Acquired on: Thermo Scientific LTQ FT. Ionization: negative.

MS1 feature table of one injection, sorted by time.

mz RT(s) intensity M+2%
523.241 2068 5.7e3 -
1240.602 2070 1.1e4 -
883.233 2070 5.4e3 -
839.207 2071 1.4e4 16
759.274 2071 7.0e3 -
1094.545 2071 4.8e3 -
897.271 2073 1.6e4 -
386.125 2073 9.3e3 -
467.193 2073 7.3e3 -
654.088 2073 5.3e3 -
569.090 2073 4.8e3 -
1095.527 2073 4.8e3 -
581.142 2075 1.1e4 -
579.170 2075 9.1e3 -
1245.581 2075 8.5e3 -
288.947 2075 6.7e3 -
723.289 2075 4.7e3 -
651.158 2077 2.0e4 -
1462.653 2079 6.0e3 -
903.412 2079 5.4e3 -
667.225 2081 3.3e4 -
731.305 2081 2.0e4 -
917.238 2081 8.3e3 -
694.306 2083 2.3e4 -
751.302 2083 2.3e4 -
1390.113 2083 1.9e4 49
1379.580 2083 1.8e4 95
804.291 2083 1.8e4 -
712.295 2083 1.2e4 -
658.160 2083 1.2e4 -
590.146 2084 1.2e4 -
671.303 2084 6.8e3 -
963.861 2084 6.3e3 -
593.282 2084 5.3e3 -
1433.546 2086 1.5e4 -
1069.416 2086 1.2e4 -
945.362 2086 1.1e4 -
1431.543 2086 1.1e4 -
1435.552 2086 1.1e4 -
877.333 2086 5.8e3 -
823.329 2086 5.1e3 -
845.346 2088 2.6e4 -
863.346 2088 1.7e4 -
913.880 2088 1.6e4 -
946.368 2088 1.2e4 -
1248.554 2088 6.0e3 -
487.125 2090 2.4e4 -
757.199 2090 1.3e4 -
913.379 2092 3.2e4 -
864.354 2092 1.6e4 -
887.226 2092 1.2e4 -
999.358 2092 8.4e3 -
1031.307 2092 8.1e3 -
1327.576 2092 7.2e3 -
867.238 2093 3.2e4 -
707.278 2093 3.1e4 -
699.345 2093 1.1e4 -
638.194 2093 1.0e4 -
563.072 2093 9.9e3 -
569.089 2093 9.4e3 -
1106.437 2093 9.2e3 -
864.232 2093 8.4e3 -
691.208 2093 7.9e3 -
1147.935 2093 6.5e3 -
806.299 2093 4.9e3 -
547.108 2095 3.2e4 -
735.090 2095 1.9e4 56
469.091 2095 1.4e4 -
474.117 2095 8.7e3 -
541.042 2095 8.3e3 -
577.043 2095 7.4e3 -
1249.568 2095 7.2e3 -
659.258 2095 6.4e3 -
897.250 2095 6.2e3 -
677.063 2095 6.0e3 -
1045.438 2095 5.7e3 -
270.054 2095 5.3e3 -
782.225 2096 3.4e4 -
537.102 2096 2.8e4 -
583.108 2096 2.5e4 -
864.856 2096 1.3e4 -
675.067 2096 1.2e4 -
773.195 2096 1.1e4 -
551.097 2096 8.2e3 -
729.259 2096 6.6e3 -
721.074 2096 5.1e3 -
463.125 2098 4.5e4 -
581.142 2098 1.3e4 -
652.297 2101 6.5e3 -
695.315 2101 5.7e3 -
752.311 2101 4.9e3 -
660.105 2103 9.9e3 -
719.824 2103 8.7e3 -
737.326 2103 7.3e3 -
751.248 2103 6.4e3 -
162.954 2103 4.9e3 -
1152.549 2105 1.3e4 -
801.230 2105 4.7e3 -
481.136 2106 1.4e4 -
435.130 2106 9.5e3 -
823.327 2106 4.9e3 -
661.309 2110 3.7e4 6
889.245 2110 1.5e4 -
615.304 2110 1.2e4 -
1147.699 2110 9.3e3 -
883.385 2112 2.5e4 16
1257.584 2112 1.1e4 -
1210.597 2112 6.5e3 -
923.287 2112 6.3e3 -
729.297 2112 5.8e3 -
576.174 2113 4.3e4 -
717.311 2113 2.5e4 -
690.168 2113 8.9e3 -
796.146 2113 5.2e3 -
1389.624 2115 2.4e4 -
622.180 2115 2.0e4 -
839.208 2115 1.7e4 15
455.193 2115 1.3e4 -
501.199 2115 7.6e3 -
523.181 2115 7.0e3 -
1344.626 2115 5.2e3 -
751.305 2115 4.8e3 -
965.298 2117 1.1e4 -
1137.374 2117 9.7e3 -
763.094 2117 7.1e3 -
675.164 2117 6.2e3 -
1112.511 2117 5.8e3 -
1258.587 2117 5.6e3 -
221.067 2117 5.3e3 -
1036.404 2117 5.1e3 -
271.062 2118 3.5e4 -
901.143 2118 1.8e4 60
817.146 2118 1.8e4 -
709.163 2118 1.2e4 -
739.130 2118 1.1e4 21
815.141 2118 6.8e3 -
761.096 2118 6.4e3 -
686.245 2118 5.5e3 -
879.116 2118 5.4e3 -
717.147 2120 1.9e4 21
703.152 2120 1.9e4 -
923.124 2120 1.7e4 63
811.129 2120 1.1e4 -
743.093 2120 1.1e4 39
1030.284 2120 1.1e4 -
659.163 2120 8.1e3 -
765.125 2120 8.0e3 -
551.273 2120 6.2e3 -
711.182 2120 5.3e3 -
917.241 2122 3.0e4 -
1162.537 2122 8.1e3 -
824.260 2122 7.3e3 -
969.236 2122 7.0e3 -
1121.218 2122 6.3e3 64
814.229 2122 5.9e3 -
919.256 2123 2.2e4 -
757.202 2123 2.1e4 -
943.318 2123 6.2e3 -
923.230 2123 5.8e3 -
937.223 2123 4.7e3 -
671.294 2125 8.9e3 -
843.203 2127 7.0e3 -
843.390 2127 6.8e3 -
1031.311 2129 1.6e4 -
658.162 2129 1.3e4 -
619.169 2129 7.3e3 -
563.215 2129 6.8e3 -
588.131 2131 6.2e3 -
264.968 2131 5.9e3 -
1001.463 2131 5.8e3 -
895.385 2131 5.5e3 -
463.126 2133 3.0e4 -
685.782 2133 1.4e4 -
693.206 2133 1.3e4 -
1326.568 2133 1.0e4 -
581.142 2133 6.6e3 -
1224.614 2135 7.9e3 -
887.230 2136 3.9e4 -
823.234 2136 3.3e4 13
883.386 2136 1.9e4 14
935.288 2136 1.0e4 -
939.223 2138 1.7e4 -
907.211 2138 1.4e4 34
1091.206 2138 1.0e4 78
893.219 2140 5.6e3 -
1035.471 2142 3.4e4 14
495.115 2142 2.3e4 -
965.299 2142 2.2e4 -
801.192 2142 1.8e4 9
517.098 2142 1.6e4 -
871.190 2142 6.2e3 -
485.087 2142 6.0e3 -
621.184 2143 2.2e4 -
669.081 2143 1.7e4 55
563.103 2143 1.5e4 -
1093.511 2143 1.3e4 -
287.056 2143 1.2e4 -
798.222 2143 1.0e4 -
737.326 2143 8.7e3 -
1053.424 2143 8.0e3 -
162.954 2143 6.0e3 -
603.280 2145 1.1e4 -
447.094 2145 1.0e4 -
653.340 2145 9.8e3 -
707.279 2145 7.2e3 -
989.259 2147 1.8e4 -
533.095 2147 1.7e4 -
943.253 2147 1.3e4 -
641.174 2149 3.5e4 -
1095.527 2149 3.3e4 -
917.274 2149 2.1e4 11
595.168 2149 1.3e4 -
741.356 2149 1.3e4 -
1211.466 2149 6.9e3 -
709.162 2149 5.1e3 -
652.296 2149 5.1e3 -
695.279 2150 3.9e4 9
1209.805 2150 5.9e3 -
1049.522 2150 5.4e3 -
651.289 2150 5.0e3 -
767.241 2152 9.9e3 -
1108.560 2154 1.9e4 18
786.832 2154 9.7e3 -
925.227 2154 8.7e3 -
463.089 2154 5.5e3 -
723.216 2154 4.8e3 -
679.153 2156 1.3e4 -
931.255 2156 1.2e4 -
288.947 2156 7.5e3 -
907.290 2156 5.5e3 -
1131.440 2156 4.9e3 -
681.169 2158 3.8e4 8
1134.539 2158 2.3e4 20
883.384 2158 1.4e4 -
207.060 2158 6.8e3 -
637.179 2158 5.6e3 -
661.309 2161 1.9e4 -
775.285 2161 4.7e3 -
699.346 2163 2.9e4 -
568.073 2163 6.3e3 -
615.304 2163 6.0e3 -
1362.857 2165 1.8e4 -
1437.521 2165 9.3e3 -
1437.187 2165 7.3e3 -
1436.850 2165 7.0e3 -
1012.459 2165 6.1e3 -
1378.518 2165 5.0e3 -
535.110 2167 1.0e4 -
677.120 2167 9.4e3 -
501.199 2167 7.6e3 -
727.384 2167 5.8e3 -
742.360 2167 5.1e3 -
855.260 2167 4.9e3 -
523.181 2169 1.2e4 -
675.163 2171 9.7e3 62
455.193 2173 3.4e4 -
393.066 2173 2.7e4 -
411.203 2173 2.4e4 -
271.061 2173 1.3e4 -
1255.570 2173 8.0e3 -
1209.562 2173 5.1e3 -
693.280 2173 4.9e3 -
681.336 2175 1.5e4 -
693.235 2175 9.3e3 -
1166.578 2175 6.4e3 -
627.137 2175 4.9e3 -
803.207 2178 1.9e4 -
1180.546 2178 1.3e4 -
394.109 2178 1.2e4 -
635.258 2178 7.7e3 -
1076.535 2178 5.4e3 -
1095.529 2180 3.0e4 -
593.283 2180 2.2e4 -
677.285 2180 9.7e3 -
931.256 2180 9.5e3 -
1051.538 2180 9.5e3 -
1165.533 2180 7.6e3 -
1088.535 2182 1.1e4 -
611.143 2182 1.0e4 -
766.311 2182 9.3e3 -
686.310 2182 8.7e3 -
1387.611 2182 7.5e3 90
1373.634 2182 7.2e3 -
635.185 2182 6.9e3 -
819.298 2182 5.0e3 -
717.152 2182 4.8e3 -
967.315 2185 4.3e4 16
659.287 2185 2.3e4 -
907.292 2185 2.1e4 17
1227.573 2185 1.1e4 34
759.309 2185 9.4e3 -
1053.424 2185 6.6e3 -
881.276 2185 6.3e3 -
709.314 2185 5.5e3 -
727.301 2185 5.0e3 -
843.203 2187 5.5e3 -
737.327 2187 5.1e3 -
666.295 2189 7.0e3 -
707.297 2189 5.0e3 -
839.208 2191 1.7e4 -
1261.614 2191 1.7e4 23
286.950 2191 1.1e4 -
630.185 2191 1.1e4 -
416.091 2191 9.6e3 -
348.103 2193 3.1e4 5
1308.594 2193 6.1e3 -
1215.611 2193 5.6e3 -
647.294 2195 6.3e3 -
959.212 2197 4.1e4 12
881.194 2197 1.4e4 30
1065.190 2197 1.3e4 68
883.385 2197 1.0e4 -
787.212 2197 7.8e3 -
913.208 2198 1.2e4 -
671.268 2198 7.1e3 -
921.271 2198 6.5e3 -
1214.592 2198 5.9e3 -
1156.486 2200 9.8e3 -
741.357 2201 4.9e3 -
1250.496 2203 1.9e4 68
1428.606 2203 1.1e4 -
1037.404 2203 4.9e3 -
1144.520 2204 3.6e4 18
1030.527 2204 1.7e4 -
1066.503 2204 1.5e4 38
616.168 2204 9.3e3 -
683.083 2204 5.6e3 -
1127.556 2207 2.2e4 -
969.385 2207 1.4e4 -
621.184 2207 1.1e4 -
563.084 2207 8.8e3 -
569.090 2207 6.9e3 -
783.042 2207 4.7e3 -
615.096 2208 3.1e4 -
803.205 2208 1.2e4 -
1120.557 2208 9.7e3 -
1081.547 2208 8.8e3 -
496.111 2208 8.6e3 -
1211.573 2210 2.7e4 -
991.313 2210 1.9e4 -
677.065 2210 1.8e4 -
1087.210 2210 1.5e4 56
563.071 2210 1.4e4 -
675.066 2210 1.3e4 -
658.081 2210 9.8e3 -
531.082 2210 7.0e3 -
569.131 2210 6.7e3 -
947.488 2210 5.6e3 -
539.075 2210 4.9e3 -
903.215 2211 2.8e4 33
867.739 2211 2.6e4 -
935.226 2211 2.0e4 -
953.239 2211 1.9e4 -
878.228 2211 1.4e4 -
889.220 2211 1.3e4 -
591.135 2211 8.5e3 -
701.304 2211 8.4e3 -
1195.960 2211 7.6e3 -
541.042 2212 3.6e4 46
609.078 2212 3.5e4 -
513.041 2212 1.8e4 -
515.039 2212 1.6e4 -
850.213 2212 1.3e4 -
313.057 2212 7.7e3 -
1084.805 2212 6.9e3 -
459.094 2212 4.9e3 -
721.072 2214 3.3e4 61
523.146 2214 2.4e4 -
657.076 2214 2.3e4 -
1090.549 2214 1.7e4 -
981.232 2214 1.6e4 -
537.079 2214 1.3e4 -
1310.519 2214 1.2e4 87
616.099 2214 1.1e4 -
1315.590 2214 1.0e4 -
579.045 2214 8.6e3 -
495.037 2214 5.8e3 -
717.005 2214 5.2e3 -
1204.542 2215 3.0e4 28
433.125 2215 7.2e3 -
909.307 2217 1.6e4 -
883.384 2217 1.5e4 -
1126.527 2217 1.4e4 -
1125.537 2217 1.1e4 -
1210.590 2218 1.1e4 -
549.162 2218 6.6e3 -
839.207 2220 1.2e4 -
1183.544 2220 6.4e3 -
893.238 2220 5.7e3 -
969.387 2223 1.1e4 -
907.292 2223 1.1e4 -
1373.631 2225 1.4e4 31
732.316 2225 7.0e3 -
873.250 2225 6.5e3 -
639.141 2225 6.4e3 -
573.184 2225 5.8e3 -
681.336 2227 1.2e4 -
1359.655 2227 4.9e3 -
1072.503 2227 4.8e3 -
535.111 2229 3.2e4 -
